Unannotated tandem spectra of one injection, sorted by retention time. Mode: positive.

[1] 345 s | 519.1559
[125.003, 64]
[130.051, 57]
[144.033, 46]
[304.039, 62]
[327.168, 48]
[339.132, 55]
[392.100, 100]
[420.048, 51]
[517.327, 47]
[519.150, 52]

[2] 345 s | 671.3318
[145.101, 14]
[317.679, 16]
[327.193, 14]
[337.178, 100]
[338.183, 56]
[355.186, 62]
[384.206, 15]
[522.082, 14]
[669.342, 19]
[671.323, 35]

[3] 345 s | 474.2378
[378.205, 15]
[379.205, 15]
[401.216, 31]
[402.217, 13]
[410.232, 27]
[423.220, 13]
[433.246, 100]
[434.247, 17]
[445.216, 18]
[446.274, 11]

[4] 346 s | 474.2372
[263.129, 18]
[378.205, 32]
[379.216, 16]
[395.234, 21]
[401.217, 24]
[410.229, 39]
[415.202, 16]
[417.224, 17]
[433.245, 100]
[434.245, 62]

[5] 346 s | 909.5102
[423.220, 23]
[455.254, 100]
[456.259, 29]
[457.247, 19]
[478.243, 16]
[511.301, 18]
[516.164, 14]
[535.957, 15]
[814.368, 18]
[903.947, 19]

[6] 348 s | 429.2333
[135.082, 33]
[156.040, 34]
[173.140, 42]
[178.053, 33]
[261.098, 100]
[262.103, 32]
[273.135, 36]
[275.118, 77]
[297.205, 39]
[353.197, 35]

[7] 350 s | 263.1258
[109.101, 67]
[112.991, 95]
[131.002, 99]
[140.992, 54]
[149.014, 72]
[156.034, 98]
[170.991, 56]
[172.115, 50]
[203.025, 82]
[261.241, 100]

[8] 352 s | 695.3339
[213.173, 23]
[287.164, 23]
[337.176, 100]
[338.178, 20]
[353.171, 22]
[383.184, 34]
[385.198, 75]
[417.228, 25]
[534.280, 24]
[693.440, 20]

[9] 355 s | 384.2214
[189.078, 6]
[217.073, 100]
[218.078, 15]
[242.080, 10]
[284.126, 8]
[324.195, 11]
[352.191, 23]
[353.192, 8]
[354.205, 15]
[384.218, 31]

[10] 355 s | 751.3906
[337.179, 36]
[338.173, 16]
[355.207, 15]
[380.195, 15]
[407.256, 13]
[417.224, 31]
[437.193, 100]
[438.192, 22]
[439.199, 15]
[451.152, 12]

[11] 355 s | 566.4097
[179.146, 13]
[236.152, 46]
[252.944, 12]
[337.185, 12]
[338.182, 21]
[349.195, 12]
[368.176, 16]
[497.107, 12]
[509.281, 13]
[566.403, 100]

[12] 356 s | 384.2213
[217.074, 100]
[218.078, 21]
[231.087, 9]
[283.117, 12]
[284.128, 21]
[324.195, 11]
[326.213, 9]
[352.190, 33]
[354.208, 10]
[384.218, 29]

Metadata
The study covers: Acropora, Porites
MS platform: maXis
Method: maXis qTOF positive mode
Material: coral or algae tissue disc
Extract: 70% methanol
Transect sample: E
Setting: Starbuck island
Project: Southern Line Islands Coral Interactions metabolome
